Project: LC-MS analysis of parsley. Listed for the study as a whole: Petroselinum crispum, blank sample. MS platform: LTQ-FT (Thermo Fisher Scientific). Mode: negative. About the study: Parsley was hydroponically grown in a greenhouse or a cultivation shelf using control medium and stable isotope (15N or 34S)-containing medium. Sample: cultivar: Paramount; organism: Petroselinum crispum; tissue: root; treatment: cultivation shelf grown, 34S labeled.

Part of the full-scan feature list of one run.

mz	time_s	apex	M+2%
617.398	577	1.8e4	-
660.391	577	1.6e4	-
814.867	579	1.5e4	-
817.366	581	2.0e4	-
886.855	581	1.8e4	-
659.393	583	2.7e4	-
618.894	583	2.4e4	-
543.913	583	1.9e4	-
717.883	583	1.9e4	-
931.346	583	1.8e4	-
768.874	583	1.5e4	-
690.970	583	1.4e4	-
552.779	583	1.4e4	-
797.870	583	1.3e4	-
989.837	583	1.2e4	-
558.411	584	3.3e4	-
601.902	584	2.6e4	-
772.875	584	2.5e4	-
957.844	584	2.4e4	-
1072.824	584	2.2e4	-
1001.835	584	2.0e4	-
889.354	584	1.9e4	-
959.842	586	4.2e4	-
501.421	586	3.2e4	-
902.353	586	2.5e4	-
946.344	586	2.3e4	-
960.341	586	2.2e4	-
560.408	586	1.7e4	-
932.847	586	1.4e4	-
950.511	586	1.4e4	-
922.514	586	1.3e4	-
673.390	587	5.6e4	-
590.900	587	3.3e4	-
815.867	587	3.0e4	-
830.365	587	2.9e4	-
544.912	587	2.4e4	-
872.858	587	2.1e4	-
832.364	587	2.0e4	-
715.384	587	1.8e4	-
675.389	587	1.6e4	-
1188.805	587	1.5e4	-
704.881	587	1.5e4	-
545.911	587	1.5e4	-
589.403	587	1.4e4	-
959.509	587	1.4e4	-
1014.834	587	1.3e4	-
768.541	587	1.3e4	-
831.364	589	3.7e4	-
787.371	589	2.7e4	-
759.377	589	2.6e4	-
887.355	589	2.4e4	-
1045.830	589	2.2e4	-
1002.836	589	1.9e4	-
772.375	589	1.9e4	-
1044.828	589	1.7e4	-
761.376	589	1.6e4	-
540.900	589	1.6e4	-
789.371	589	1.6e4	-
921.848	589	1.3e4	-
1105.505	589	1.3e4	-
702.884	591	4.9e4	-
845.862	591	4.8e4	27
700.886	591	4.7e4	-
958.842	591	4.0e4	-
773.374	591	3.8e4	-
888.354	591	3.0e4	-
945.844	591	2.7e4	-
930.848	591	2.4e4	-
900.854	591	2.4e4	-
614.183	591	2.2e4	-
552.760	591	1.9e4	-
671.891	591	1.8e4	-
807.202	591	1.8e4	-
769.207	591	1.7e4	-
943.846	591	1.7e4	-
600.903	591	1.7e4	-
986.840	591	1.6e4	-
883.522	591	1.4e4	-
672.891	593	7.7e4	-
701.887	593	5.3e4	-
731.380	593	4.7e4	22
645.895	593	4.3e4	-
602.402	593	3.3e4	-
645.395	593	3.0e4	-
390.935	593	2.9e4	-
774.873	593	2.8e4	-
659.893	593	2.5e4	-
644.396	593	1.7e4	-
1343.903	593	1.6e4	-
1064.825	593	1.6e4	-
1187.805	593	1.4e4	-
818.365	593	1.4e4	-
1036.831	593	1.3e4	-
845.527	593	1.3e4	-
834.863	593	1.3e4	-
836.197	593	1.2e4	-
1073.824	595	4.1e4	-
732.877	595	3.4e4	-
760.875	595	3.0e4	-
658.893	595	2.7e4	-
672.391	595	2.7e4	-
715.884	595	2.5e4	-
832.863	595	2.2e4	-
690.947	595	2.0e4	-
677.027	595	2.0e4	-
530.914	595	1.6e4	-
476.920	595	1.6e4	-
1131.815	595	1.6e4	-
701.387	595	1.5e4	-
481.137	595	1.4e4	-
1381.864	595	1.4e4	-
681.378	595	1.3e4	-
518.093	595	1.3e4	-
474.923	597	6.4e4	-
844.862	597	5.4e4	-
787.872	597	4.5e4	-
786.872	597	4.4e4	-
901.854	597	4.0e4	-
675.889	597	3.3e4	-
614.744	597	3.1e4	-
887.855	597	2.7e4	-
846.361	597	2.5e4	-
1002.336	597	2.4e4	47
615.401	597	2.2e4	-
929.849	597	2.0e4	-
786.372	597	1.9e4	-
842.863	597	1.8e4	-
674.489	597	1.7e4	-
961.841	597	1.6e4	-
789.654	597	1.5e4	-
1116.816	597	1.5e4	-
658.394	597	1.5e4	-
932.346	597	1.5e4	-
916.846	597	1.4e4	-
911.340	597	1.4e4	-
546.411	597	1.4e4	-
882.855	597	1.4e4	-
560.410	597	1.4e4	-
959.177	597	1.3e4	-
947.345	597	1.3e4	-
473.926	599	6.1e4	-
644.895	599	3.7e4	-
817.866	599	3.2e4	-
616.400	599	3.0e4	-
729.382	599	2.8e4	-
959.343	599	2.6e4	-
544.413	599	2.0e4	-
1102.820	599	2.0e4	-
275.957	599	1.9e4	-
531.415	599	1.9e4	-
958.343	599	1.6e4	-
505.916	599	1.6e4	-
1059.826	599	1.6e4	-
603.402	599	1.6e4	-
904.850	599	1.5e4	-
1073.324	599	1.5e4	-
730.547	599	1.3e4	-
558.910	601	7.3e4	-
673.891	601	6.6e4	-
964.837	601	5.0e4	-
773.873	601	3.9e4	-
830.865	601	3.5e4	-
758.877	601	3.1e4	-
1124.128	601	2.7e4	-
789.871	601	2.7e4	-
1015.834	601	2.5e4	-
557.910	601	2.5e4	-
588.405	601	2.5e4	-
1127.652	601	2.5e4	-
587.406	601	2.4e4	-
561.909	601	2.0e4	-
1125.887	601	1.9e4	-
829.366	601	1.8e4	-
404.915	601	1.8e4	-
835.864	601	1.8e4	-
530.416	601	1.7e4	-
1354.018	601	1.6e4	-
1046.828	601	1.5e4	-
910.341	601	1.5e4	-
1130.816	601	1.5e4	-
518.840	601	1.4e4	-
759.543	601	1.4e4	-
667.381	601	1.4e4	-
610.571	601	1.3e4	-
671.969	601	1.3e4	-
728.881	603	6.8e4	-
674.888	603	5.6e4	-
559.911	603	4.1e4	-
843.863	603	3.8e4	-
563.838	603	3.0e4	-
561.199	603	2.9e4	-
945.345	603	2.7e4	-
987.839	603	2.6e4	-
519.215	603	2.5e4	-
475.923	603	2.5e4	-
646.394	603	2.3e4	-
158.979	603	2.1e4	-
675.755	603	2.0e4	-
997.838	603	1.9e4	-
795.361	603	1.6e4	-
560.762	603	1.5e4	-
745.859	603	1.5e4	-
837.854	603	1.5e4	-
843.363	603	1.4e4	-
781.862	603	1.4e4	-
997.170	603	1.4e4	-
590.908	603	1.4e4	-
688.868	603	1.3e4	-
503.418	603	1.3e4	-
731.880	605	7.0e4	-
504.915	605	6.6e4	-
562.956	605	3.6e4	-
630.878	605	3.2e4	50
502.419	605	2.9e4	-
545.412	605	2.1e4	-
901.354	605	2.1e4	-
733.877	605	1.8e4	-
931.349	605	1.8e4	-
681.879	605	1.7e4	-
859.840	605	1.6e4	-
615.797	605	1.6e4	-
851.851	605	1.6e4	-
690.933	605	1.5e4	-
1105.487	605	1.5e4	-
517.348	605	1.5e4	-
520.341	605	1.4e4	-
345.478	605	1.3e4	-
402.917	607	6.8e4	-
560.908	607	4.6e4	-
517.720	607	4.0e4	-
962.256	607	3.9e4	-
703.884	607	3.6e4	-
602.883	607	3.4e4	59
1120.627	607	3.3e4	-
845.362	607	3.1e4	-
959.689	607	3.0e4	-
967.431	607	2.9e4	-
612.651	607	2.6e4	-
744.859	607	2.5e4	68
1122.375	607	2.4e4	-
158.978	607	2.3e4	-
562.076	607	2.2e4	-
702.386	607	2.2e4	-
520.467	607	2.0e4	-
591.901	607	2.0e4	-
480.494	607	1.9e4	-
483.075	607	1.9e4	-
1348.941	607	1.8e4	-
482.104	607	1.6e4	-
516.976	607	1.6e4	-
761.874	607	1.6e4	-
803.849	607	1.4e4	-
807.534	607	1.3e4	-
718.860	607	1.3e4	-
843.105	608	4.1e4	-
747.095	608	2.7e4	-
531.873	608	2.3e4	48
748.650	608	2.3e4	-
673.226	608	2.2e4	-
560.325	608	2.2e4	-
846.080	608	1.9e4	-
737.870	608	1.9e4	-
520.718	608	1.8e4	-
703.385	608	1.7e4	-
614.164	608	1.7e4	-
896.844	608	1.5e4	-
966.132	608	1.5e4	-
517.969	608	1.5e4	-
841.134	608	1.5e4	-
552.750	608	1.4e4	-
839.172	608	1.4e4	-
303.912	608	1.4e4	-
758.377	608	1.3e4	-
750.211	610	3.1e4	-
288.937	610	2.8e4	-
417.892	610	1.7e4	-
410.806	643	1.4e4	-
540.744	645	2.6e4	-
724.571	645	2.3e4	-
690.913	645	1.6e4	-
464.736	645	1.2e4	-
548.697	647	4.1e4	-
632.658	647	3.9e4	-
532.723	647	2.8e4	-
616.684	647	2.7e4	-
510.741	647	2.2e4	-
614.148	647	2.1e4	-
876.520	647	2.1e4	-
792.559	647	1.9e4	-
608.732	647	1.8e4	-
586.680	647	1.6e4	-
552.733	647	1.5e4	-
810.531	647	1.4e4	-
789.615	647	1.4e4	-
802.578	647	1.3e4	-
532.792	647	1.3e4	-
550.695	647	1.2e4	-
266.879	650	5.7e4	-
808.533	650	2.8e4	-
892.494	650	2.1e4	-
740.545	650	2.1e4	-
868.568	650	1.7e4	-
1105.468	650	1.7e4	-
480.709	650	1.6e4	-
296.882	650	1.6e4	-
724.640	650	1.4e4	-
288.860	650	1.4e4	-
548.725	650	1.3e4	-
426.779	652	2.7e4	-
602.654	652	2.6e4	-
816.485	652	2.4e4	-
694.568	652	1.8e4	-
800.512	652	1.6e4	-
624.637	652	1.5e4	-
970.430	652	1.5e4	-
776.585	652	1.4e4	-
464.763	652	1.4e4	-
834.457	652	1.3e4	-
404.798	654	7.6e4	-
182.917	654	3.3e4	-
618.628	654	3.2e4	-
564.698	654	2.8e4	-
810.505	654	2.7e4	-
342.818	654	2.5e4	-
582.671	654	2.5e4	-
374.794	654	2.4e4	-
650.630	654	2.3e4	-
442.781	654	2.2e4	-
748.524	654	2.2e4	-
694.596	654	2.2e4	-
640.638	654	2.0e4	-
632.634	654	1.9e4	-
686.615	654	1.9e4	-
640.610	654	1.8e4	-
710.541	654	1.7e4	-
388.824	654	1.6e4	-
406.796	654	1.6e4	-
250.905	654	1.5e4	-
794.502	654	1.5e4	-
1038.369	654	1.5e4	-
968.434	654	1.3e4	-
634.630	657	7.1e4	-
580.672	657	6.0e4	-
688.587	657	5.7e4	-
458.755	657	5.7e4	-
412.750	657	4.8e4	-
618.656	657	4.6e4	-
534.695	657	4.5e4	-
726.543	657	4.1e4	-
672.586	657	4.0e4	-
480.737	657	3.8e4	-
710.569	657	3.6e4	-
358.792	657	3.1e4	-
548.673	657	3.0e4	-
656.612	657	2.9e4	-
672.614	657	2.6e4	-
732.550	657	2.6e4	-
556.676	657	2.6e4	-
552.667	657	2.5e4	-
512.713	657	2.5e4	-
182.917	657	2.4e4	-
636.627	657	2.4e4	-
588.624	657	2.3e4	-
236.875	657	2.2e4	-
572.651	657	2.1e4	-
304.862	657	2.1e4	-
494.715	657	1.8e4	-
396.775	657	1.8e4	-
674.584	657	1.8e4	-
610.606	657	1.7e4	-
578.677	657	1.6e4	-
518.720	657	1.6e4	-
832.488	657	1.6e4	-
718.591	657	1.6e4	-
456.759	657	1.5e4	-
708.573	657	1.5e4	-
460.753	657	1.5e4	-
322.834	657	1.4e4	-
678.593	657	1.3e4	-
724.548	657	1.3e4	-
532.699	657	1.2e4	-
534.667	657	1.2e4	-
442.753	659	4.8e4	-
702.589	659	2.9e4	-
756.548	659	2.2e4	-
444.751	659	2.0e4	-
498.709	659	2.0e4	-
664.633	659	1.9e4	-
704.587	659	1.7e4	-
494.767	659	1.6e4	-
986.407	659	1.6e4	-
840.410	659	1.4e4	-
648.631	661	5.9e4	-
526.715	661	5.4e4	-
564.671	661	5.1e4	-
566.668	661	2.9e4	-
824.507	661	2.6e4	-
634.656	661	2.2e4	-
618.682	661	2.1e4	-
734.590	661	2.1e4	-
